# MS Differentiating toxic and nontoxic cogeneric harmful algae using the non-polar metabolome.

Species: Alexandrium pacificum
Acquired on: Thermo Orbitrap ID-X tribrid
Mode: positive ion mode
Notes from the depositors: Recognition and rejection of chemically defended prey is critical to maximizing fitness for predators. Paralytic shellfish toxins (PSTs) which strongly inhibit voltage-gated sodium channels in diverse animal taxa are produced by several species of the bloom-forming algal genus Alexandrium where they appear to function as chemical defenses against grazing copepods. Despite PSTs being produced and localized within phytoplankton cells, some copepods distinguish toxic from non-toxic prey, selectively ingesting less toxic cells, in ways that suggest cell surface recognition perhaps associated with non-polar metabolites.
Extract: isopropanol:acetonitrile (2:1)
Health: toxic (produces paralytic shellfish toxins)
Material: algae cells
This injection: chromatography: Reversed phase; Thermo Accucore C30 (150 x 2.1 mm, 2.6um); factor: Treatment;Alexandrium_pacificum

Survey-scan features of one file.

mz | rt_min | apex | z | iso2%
1084.854 | 6.89 | 4.7e5 | - | -
820.645 | 6.90 | 2.7e6 | 1 | -
830.687 | 6.90 | 2.6e6 | 1 | -
837.600 | 6.90 | 2.4e6 | 1 | -
876.729 | 6.90 | 2.0e6 | 1 | -
808.645 | 6.90 | 1.1e6 | 1 | -
640.624 | 6.90 | 1.1e6 | - | -
553.519 | 6.90 | 1.1e6 | - | -
1381.928 | 6.90 | 9.7e5 | 1 | 30
826.714 | 6.90 | 9.7e5 | 1 | -
855.669 | 6.90 | 8.6e5 | 1 | -
862.683 | 6.90 | 8.0e5 | - | -
887.674 | 6.90 | 6.9e5 | 1 | -
876.766 | 6.90 | 5.1e5 | 1 | -
952.760 | 6.91 | 2.1e6 | - | -
952.796 | 6.91 | 1.5e6 | 1 | -
928.739 | 6.91 | 8.8e5 | - | -
966.812 | 6.91 | 7.8e5 | 1 | -
1055.847 | 6.91 | 6.5e5 | - | -
900.765 | 6.91 | 6.4e5 | 1 | -
770.630 | 6.91 | 6.4e5 | - | -
942.812 | 6.91 | 4.7e5 | - | -
1097.806 | 6.91 | 4.6e5 | - | -
908.734 | 6.92 | 3.0e6 | 1 | -
960.764 | 6.92 | 1.6e6 | 1 | -
1010.781 | 6.92 | 1.3e6 | 1 | -
890.687 | 6.92 | 1.3e6 | 1 | -
978.812 | 6.92 | 1.0e6 | 1 | -
990.724 | 6.92 | 8.0e5 | - | -
792.672 | 6.92 | 5.4e5 | - | -
1166.865 | 6.92 | 4.7e5 | 1 | -
989.721 | 6.93 | 7.1e5 | - | -
970.807 | 6.93 | 4.7e5 | - | -
900.729 | 6.94 | 3.7e6 | 1 | 28
1002.812 | 6.94 | 2.7e6 | 1 | 19
937.689 | 6.94 | 1.7e6 | 1 | -
1016.828 | 6.94 | 1.7e6 | 1 | -
905.685 | 6.94 | 8.2e5 | 1 | -
835.643 | 6.94 | 5.2e5 | - | -
980.770 | 6.94 | 2.9e6 | 1 | 25
926.745 | 6.94 | 2.9e6 | 1 | 17
834.718 | 6.94 | 2.7e6 | 1 | 16
994.786 | 6.94 | 2.2e6 | 1 | -
744.593 | 6.94 | 1.6e6 | 1 | 15
915.648 | 6.94 | 1.5e6 | 1 | -
914.724 | 6.94 | 1.4e6 | 1 | -
1178.917 | 6.94 | 1.2e6 | 1 | 35
903.748 | 6.94 | 1.0e6 | - | -
839.674 | 6.94 | 7.3e5 | 1 | -
806.687 | 6.94 | 7.0e5 | - | -
1003.779 | 6.94 | 6.4e5 | - | -
1192.881 | 6.94 | 5.9e5 | 1 | -
1028.828 | 6.94 | 5.6e5 | 1 | -
904.797 | 6.94 | 5.4e5 | - | -
871.574 | 6.94 | 5.0e5 | - | -
1117.884 | 6.94 | 4.7e5 | - | -
898.692 | 6.95 | 2.1e6 | - | -
860.734 | 6.95 | 1.9e6 | 1 | -
1066.844 | 6.95 | 8.8e5 | 1 | -
886.745 | 6.95 | 8.2e5 | - | -
988.739 | 6.96 | 3.7e6 | 1 | 19
982.750 | 6.96 | 3.7e6 | 1 | -
1044.802 | 6.96 | 3.3e6 | 1 | 32
872.677 | 6.96 | 2.8e6 | 1 | 18
965.663 | 6.96 | 2.7e6 | 1 | -
1052.828 | 6.96 | 1.6e6 | 1 | -
810.719 | 6.96 | 1.4e6 | 1 | -
1008.765 | 6.96 | 9.2e5 | - | -
794.687 | 6.96 | 9.0e5 | 1 | -
768.672 | 6.96 | 8.4e5 | 1 | -
972.708 | 6.96 | 6.5e5 | 1 | -
781.633 | 6.96 | 5.7e5 | - | -
1002.776 | 6.96 | 5.2e5 | - | -
1016.770 | 6.96 | 4.8e5 | 1 | -
1020.802 | 6.97 | 3.4e6 | 1 | -
964.739 | 6.97 | 2.5e6 | - | -
941.663 | 6.97 | 2.3e6 | 1 | -
1081.308 | 6.97 | 1.9e6 | 1 | 61
910.749 | 6.97 | 1.4e6 | - | -
946.771 | 6.97 | 1.1e6 | 1 | -
976.817 | 6.97 | 6.8e5 | 1 | -
1017.853 | 6.97 | 5.8e5 | - | -
890.724 | 6.97 | 5.8e5 | 1 | -
1029.794 | 6.97 | 5.4e5 | - | -
1016.849 | 6.97 | 5.2e5 | - | -
941.721 | 6.97 | 4.6e5 | - | -
626.608 | 6.98 | 3.6e6 | 1 | 10
862.692 | 6.98 | 2.8e6 | 1 | -
1218.948 | 6.98 | 1.1e6 | 1 | -
986.781 | 6.98 | 8.3e5 | 1 | -
900.699 | 6.98 | 7.8e5 | 1 | -
810.698 | 6.98 | 6.4e5 | 1 | -
631.564 | 6.98 | 5.9e5 | - | -
896.677 | 6.98 | 4.8e5 | - | -
839.616 | 6.99 | 3.2e6 | 1 | -
822.661 | 6.99 | 1.8e6 | 1 | 20
953.764 | 6.99 | 1.3e6 | - | -
810.661 | 6.99 | 1.3e6 | 1 | -
948.786 | 6.99 | 1.0e6 | 1 | -
837.658 | 6.99 | 8.2e5 | 1 | -
652.624 | 6.99 | 5.1e5 | 1 | -
892.703 | 7.00 | 1.2e6 | 1 | -
930.755 | 7.00 | 8.0e5 | - | -
968.828 | 7.00 | 6.4e5 | 1 | -
813.659 | 7.00 | 6.3e5 | - | -
963.705 | 7.00 | 6.0e5 | 1 | -
853.732 | 7.00 | 5.2e5 | - | -
852.729 | 7.00 | 5.1e5 | - | -
746.630 | 7.00 | 5.0e5 | 1 | -
992.791 | 7.01 | 8.7e5 | 1 | -
1574.971 | 7.01 | 7.9e5 | 1 | -
740.619 | 7.01 | 7.8e5 | 1 | -
996.794 | 7.01 | 6.2e5 | - | -
915.706 | 7.01 | 5.7e5 | 1 | -
815.674 | 7.01 | 5.2e5 | - | -
854.687 | 7.01 | 4.7e5 | - | -
832.703 | 7.02 | 3.8e6 | 1 | -
1068.820 | 7.02 | 1.7e6 | 1 | -
942.754 | 7.02 | 8.7e5 | 1 | -
916.797 | 7.02 | 8.6e5 | 1 | -
695.561 | 7.02 | 7.6e5 | - | -
1042.805 | 7.02 | 6.3e5 | 1 | -
863.616 | 7.02 | 4.8e5 | - | -
939.718 | 7.03 | 3.7e6 | - | -
808.703 | 7.03 | 3.6e6 | 1 | -
712.588 | 7.03 | 3.5e6 | 1 | -
910.750 | 7.03 | 3.0e6 | 1 | 19
878.781 | 7.03 | 1.8e6 | 1 | 20
902.781 | 7.03 | 1.5e6 | 1 | 16
928.739 | 7.03 | 1.1e6 | 1 | -
846.661 | 7.03 | 1.1e6 | - | -
892.797 | 7.03 | 1.1e6 | 1 | -
696.565 | 7.03 | 5.6e5 | - | -
758.630 | 7.03 | 4.8e5 | - | -
858.719 | 7.04 | 3.3e6 | - | -
954.776 | 7.04 | 2.6e6 | 1 | -
848.676 | 7.04 | 1.8e6 | - | -
917.663 | 7.04 | 1.7e6 | 1 | -
940.739 | 7.04 | 1.4e6 | - | -
892.651 | 7.04 | 1.1e6 | - | -
876.729 | 7.04 | 8.8e5 | 1 | -
734.630 | 7.04 | 6.0e5 | - | -
982.786 | 7.05 | 3.5e6 | 1 | 29
970.786 | 7.05 | 2.9e6 | - | -
996.802 | 7.05 | 2.2e6 | 1 | 29
928.797 | 7.05 | 1.1e6 | 1 | -
966.812 | 7.05 | 9.1e5 | 1 | -
918.718 | 7.05 | 7.7e5 | 1 | -
938.780 | 7.05 | 7.3e5 | - | -
1077.758 | 7.05 | 6.6e5 | 1 | -
980.791 | 7.05 | 5.6e5 | 1 | -
959.732 | 7.05 | 4.8e5 | - | -
990.754 | 7.05 | 3.6e6 | 1 | 27
898.692 | 7.05 | 3.0e6 | 1 | -
1056.802 | 7.05 | 2.8e6 | 1 | 28
697.718 | 7.05 | 2.3e6 | 1 | -
1070.817 | 7.05 | 1.6e6 | 1 | -
952.797 | 7.05 | 1.1e6 | - | -
1158.818 | 7.05 | 1.1e6 | 1 | -
983.653 | 7.05 | 5.4e5 | 1 | -
947.775 | 7.05 | 4.7e5 | - | -
859.722 | 7.06 | 2.1e6 | - | -
742.635 | 7.06 | 1.9e6 | 1 | -
882.698 | 7.06 | 1.8e6 | 1 | 27
991.679 | 7.06 | 1.8e6 | 1 | -
784.645 | 7.06 | 1.5e6 | 1 | -
954.812 | 7.06 | 1.2e6 | 1 | 29
988.796 | 7.06 | 1.1e6 | 1 | -
978.812 | 7.06 | 1.0e6 | 1 | -
1004.828 | 7.06 | 8.9e5 | 1 | -
711.734 | 7.06 | 7.9e5 | 1 | -
772.645 | 7.06 | 7.9e5 | 1 | -
889.689 | 7.06 | 7.4e5 | - | -
832.682 | 7.06 | 5.4e5 | 1 | -
863.753 | 7.06 | 5.1e5 | - | -
880.739 | 7.06 | 4.8e5 | - | -
992.828 | 7.06 | 4.7e5 | - | -
965.800 | 7.06 | 4.6e5 | - | -
1030.806 | 7.07 | 1.1e6 | 1 | -
863.674 | 7.07 | 9.5e5 | 1 | -
1050.785 | 7.08 | 3.3e6 | 1 | 17
1056.820 | 7.08 | 2.8e6 | 1 | -
841.632 | 7.08 | 1.2e6 | 1 | -
864.708 | 7.08 | 1.1e6 | - | -
888.765 | 7.08 | 1.0e6 | 1 | -
716.619 | 7.09 | 1.2e6 | 1 | -
932.792 | 7.09 | 9.4e5 | 1 | -
810.719 | 7.09 | 8.4e5 | 1 | -
1130.808 | 7.09 | 6.9e5 | 1 | -
1232.885 | 7.09 | 6.6e5 | - | -
945.737 | 7.09 | 4.8e5 | - | -
944.734 | 7.09 | 4.7e5 | - | -
1155.327 | 7.10 | 1.4e6 | 1 | 88
939.784 | 7.10 | 9.3e5 | - | -
862.713 | 7.10 | 7.0e5 | 1 | -
960.765 | 7.10 | 6.6e5 | 1 | -
1018.843 | 7.10 | 5.2e5 | - | -
916.739 | 7.11 | 2.2e6 | 1 | -
893.663 | 7.11 | 2.2e6 | 1 | 19
990.797 | 7.11 | 6.5e5 | 1 | -
1170.343 | 7.11 | 5.2e5 | - | -
972.801 | 7.12 | 3.7e6 | 1 | 28
950.723 | 7.12 | 2.1e6 | 1 | -
760.645 | 7.12 | 1.4e6 | 1 | -
1859.411 | 7.12 | 8.6e5 | 1 | 96
810.638 | 7.12 | 7.7e5 | 1 | -
1233.889 | 7.12 | 5.1e5 | - | -
980.770 | 7.12 | 4.8e5 | 1 | -
878.745 | 7.13 | 3.0e6 | 1 | 25
904.760 | 7.13 | 3.0e6 | 1 | 107
854.745 | 7.13 | 1.6e6 | 1 | -
642.603 | 7.13 | 1.6e6 | 1 | -
994.786 | 7.13 | 1.2e6 | 1 | -
1910.431 | 7.13 | 9.0e5 | - | -
974.839 | 7.13 | 6.1e5 | 1 | -
909.716 | 7.13 | 5.9e5 | 1 | -
696.614 | 7.13 | 5.8e5 | - | -
1018.726 | 7.13 | 5.6e5 | - | -
794.666 | 7.13 | 5.5e5 | - | -
948.823 | 7.13 | 5.3e5 | 1 | -
962.838 | 7.13 | 5.1e5 | - | -
840.688 | 7.13 | 4.7e5 | - | -
1016.770 | 7.14 | 2.8e6 | - | -
932.735 | 7.14 | 1.6e6 | 1 | -
1018.777 | 7.14 | 9.9e5 | - | -
1000.739 | 7.14 | 9.4e5 | 1 | -
1080.823 | 7.14 | 6.6e5 | 1 | 39
1342.083 | 7.14 | 5.5e5 | - | -
647.559 | 7.14 | 5.3e5 | - | -
1083.839 | 7.15 | 2.8e6 | - | -
1070.836 | 7.15 | 1.9e6 | 1 | -
834.719 | 7.15 | 1.8e6 | 1 | -
824.677 | 7.15 | 1.6e6 | 1 | 17
684.614 | 7.15 | 1.4e6 | 1 | -
1018.864 | 7.15 | 1.3e6 | 1 | -
956.828 | 7.15 | 1.2e6 | - | -
976.739 | 7.15 | 9.8e5 | 1 | -
1519.169 | 7.15 | 8.1e5 | 1 | 65
904.796 | 7.15 | 7.5e5 | 1 | -
1113.878 | 7.15 | 7.2e5 | 1 | -
1782.369 | 7.15 | 6.4e5 | 1 | 83
889.797 | 7.15 | 5.9e5 | - | -
565.603 | 7.15 | 5.6e5 | - | -
652.708 | 7.15 | 5.5e5 | - | -
1807.382 | 7.15 | 5.2e5 | 1 | -
1493.152 | 7.15 | 4.9e5 | - | -
818.724 | 7.15 | 4.6e5 | - | -
920.770 | 7.16 | 2.3e6 | 1 | -
948.787 | 7.16 | 2.1e6 | 1 | -
748.645 | 7.16 | 1.2e6 | 1 | -
1032.880 | 7.16 | 9.9e5 | 1 | -
962.781 | 7.16 | 9.4e5 | 1 | -
986.782 | 7.16 | 8.8e5 | 1 | -
1021.862 | 7.16 | 7.9e5 | - | -
1832.385 | 7.16 | 6.5e5 | 1 | 66
1093.883 | 7.16 | 5.3e5 | - | -
1100.866 | 7.16 | 5.2e5 | - | -
915.785 | 7.16 | 4.7e5 | - | -
868.736 | 7.16 | 4.6e5 | - | -
865.632 | 7.16 | 3.4e6 | 1 | 12
786.661 | 7.16 | 3.0e6 | - | -
848.677 | 7.16 | 3.0e6 | 1 | -
798.661 | 7.16 | 2.9e6 | 1 | 24
933.774 | 7.16 | 2.5e6 | - | -
982.750 | 7.16 | 1.8e6 | 1 | -
1006.843 | 7.16 | 1.2e6 | 1 | -
891.705 | 7.16 | 9.6e5 | - | -
1705.332 | 7.16 | 4.6e5 | 1 | -
891.647 | 7.17 | 3.1e6 | 1 | -
933.716 | 7.17 | 8.7e5 | 1 | -
1730.338 | 7.17 | 7.2e5 | 1 | -
920.734 | 7.17 | 6.9e5 | - | -
882.755 | 7.17 | 5.7e5 | - | -
1603.002 | 7.17 | 5.7e5 | - | -
1024.854 | 7.17 | 5.1e5 | - | -
1757.361 | 7.17 | 4.9e5 | - | -
928.760 | 7.18 | 3.0e6 | 1 | 16
862.749 | 7.18 | 2.3e6 | 1 | -
718.635 | 7.18 | 1.7e6 | 1 | -
746.608 | 7.18 | 9.9e5 | 1 | -
942.755 | 7.18 | 9.1e5 | - | -
1020.859 | 7.18 | 5.7e5 | - | -
869.743 | 7.18 | 4.6e5 | - | -
888.765 | 7.19 | 2.5e6 | 1 | 15
867.705 | 7.19 | 9.4e5 | 1 | -
976.760 | 7.19 | 7.4e5 | 1 | -
1394.125 | 7.19 | 6.9e5 | - | -
969.694 | 7.20 | 3.7e6 | 1 | 28
838.750 | 7.20 | 2.3e6 | 1 | -
980.791 | 7.20 | 7.0e5 | 1 | -
846.682 | 7.20 | 4.9e5 | - | -
1393.122 | 7.20 | 4.8e5 | - | -
860.734 | 7.21 | 3.5e6 | - | -
992.770 | 7.21 | 2.2e6 | 1 | 41
1419.138 | 7.21 | 1.8e6 | 1 | 40
984.802 | 7.21 | 1.8e6 | - | -
1961.459 | 7.21 | 7.8e5 | 1 | 91
956.783 | 7.21 | 7.3e5 | - | -
959.731 | 7.21 | 7.0e5 | 1 | -
1912.447 | 7.21 | 5.7e5 | 1 | -
1020.801 | 7.21 | 4.7e5 | - | -
1042.786 | 7.22 | 3.2e6 | 1 | 32
1445.153 | 7.22 | 1.6e6 | 1 | 29
992.849 | 7.22 | 1.5e6 | 1 | -
1229.346 | 7.22 | 1.3e6 | 1 | 103
865.689 | 7.22 | 9.2e5 | - | -
1002.755 | 7.22 | 6.7e5 | 1 | -
1071.821 | 7.22 | 5.2e5 | - | -
587.467 | 7.22 | 4.6e5 | - | -
922.771 | 7.23 | 2.4e6 | 1 | 16
926.724 | 7.23 | 1.9e6 | 1 | -
1006.865 | 7.23 | 9.8e5 | 1 | -
1835.412 | 7.23 | 6.3e5 | 1 | 88
493.408 | 7.23 | 5.8e5 | - | -
843.648 | 7.24 | 2.7e6 | 1 | 22
866.723 | 7.24 | 2.1e6 | 1 | -
1713.344 | 7.24 | 8.4e5 | 1 | -
917.721 | 7.24 | 7.0e5 | - | -
1860.415 | 7.24 | 6.4e5 | - | -
964.797 | 7.24 | 5.8e5 | - | -
912.765 | 7.25 | 2.7e6 | 1 | -
744.654 | 7.25 | 2.5e6 | 1 | 13
721.578 | 7.25 | 2.2e6 | 1 | 13
772.685 | 7.25 | 1.7e6 | 1 | -
1587.297 | 7.25 | 1.4e6 | 1 | 63
1398.184 | 7.25 | 1.1e6 | 1 | -
894.755 | 7.25 | 8.9e5 | 1 | -
1537.281 | 7.25 | 8.4e5 | 1 | -
906.776 | 7.25 | 7.0e5 | 1 | -
757.649 | 7.25 | 6.9e5 | 1 | -
896.734 | 7.25 | 4.9e5 | 1 | -
916.739 | 7.26 | 3.6e6 | 1 | 23
867.648 | 7.26 | 3.0e6 | 1 | -
939.784 | 7.26 | 2.8e6 | - | -
743.633 | 7.26 | 1.2e6 | 1 | -
1733.366 | 7.26 | 1.1e6 | 1 | 87
1709.363 | 7.26 | 1.1e6 | 1 | 48
882.719 | 7.26 | 1.0e6 | - | -
1759.382 | 7.26 | 9.1e5 | 1 | -
1561.281 | 7.26 | 8.4e5 | 1 | -
1683.352 | 7.26 | 6.8e5 | 1 | 52
1739.325 | 7.26 | 5.8e5 | - | -
1765.341 | 7.26 | 5.6e5 | - | -
1885.428 | 7.26 | 5.4e5 | 1 | 87
866.692 | 7.26 | 4.9e5 | - | -
900.708 | 7.27 | 1.8e6 | - | -
877.711 | 7.27 | 1.7e6 | - | -
760.622 | 7.27 | 5.4e5 | 1 | -
909.637 | 7.27 | 4.7e5 | - | -
861.738 | 7.27 | 2.0e6 | - | -
920.828 | 7.27 | 1.8e6 | 1 | 26
1534.153 | 7.27 | 1.3e6 | 1 | 53
890.781 | 7.27 | 1.2e6 | - | -
930.812 | 7.27 | 1.1e6 | 1 | -
946.749 | 7.27 | 7.1e5 | 1 | -
944.828 | 7.27 | 6.0e5 | - | -
847.758 | 7.27 | 5.8e5 | - | -
938.781 | 7.28 | 3.8e6 | - | -
906.812 | 7.28 | 3.8e6 | 1 | 26
856.739 | 7.28 | 1.9e6 | 1 | -
774.661 | 7.28 | 1.5e6 | 1 | -
956.828 | 7.28 | 1.4e6 | 1 | -
932.828 | 7.28 | 1.2e6 | 1 | -
841.689 | 7.28 | 1.1e6 | 1 | -
865.769 | 7.28 | 9.5e5 | - | -
173.448 | 7.28 | 8.5e5 | - | -
1084.852 | 7.28 | 7.7e5 | 1 | -
730.614 | 7.28 | 6.1e5 | 1 | -
943.736 | 7.28 | 6.0e5 | 1 | -
945.831 | 7.28 | 6.0e5 | - | -
810.719 | 7.28 | 5.7e5 | 1 | 30
791.617 | 7.28 | 5.6e5 | - | -
1433.153 | 7.28 | 5.6e5 | 1 | -
1811.411 | 7.28 | 5.2e5 | - | -
1008.858 | 7.28 | 4.9e5 | 1 | -
1018.786 | 7.29 | 2.5e6 | 1 | 25
1096.852 | 7.29 | 2.3e6 | 1 | -
968.770 | 7.29 | 2.3e6 | 1 | -
832.739 | 7.29 | 9.9e5 | 1 | -
1086.818 | 7.29 | 7.7e5 | - | -
870.755 | 7.29 | 7.7e5 | 1 | -
997.805 | 7.29 | 6.8e5 | - | -
914.779 | 7.29 | 5.8e5 | - | -
978.755 | 7.29 | 5.8e5 | - | -
846.755 | 7.29 | 5.7e5 | - | -
966.812 | 7.29 | 5.4e5 | - | -
1407.137 | 7.29 | 4.7e5 | 1 | -
1011.684 | 7.29 | 4.7e5 | - | -
369.352 | 7.29 | 4.6e5 | - | -
901.711 | 7.30 | 1.4e6 | - | -
893.733 | 7.30 | 9.4e5 | - | -
882.755 | 7.30 | 8.7e5 | 1 | -
698.630 | 7.30 | 8.1e5 | - | -
891.784 | 7.30 | 5.7e5 | 1 | -
869.722 | 7.30 | 4.8e5 | - | -
838.728 | 7.31 | 3.3e6 | 1 | 22
945.694 | 7.31 | 3.1e6 | 1 | 20
754.635 | 7.31 | 2.0e6 | 1 | 14
737.608 | 7.31 | 1.3e6 | 1 | -
1006.843 | 7.31 | 1.1e6 | 1 | -
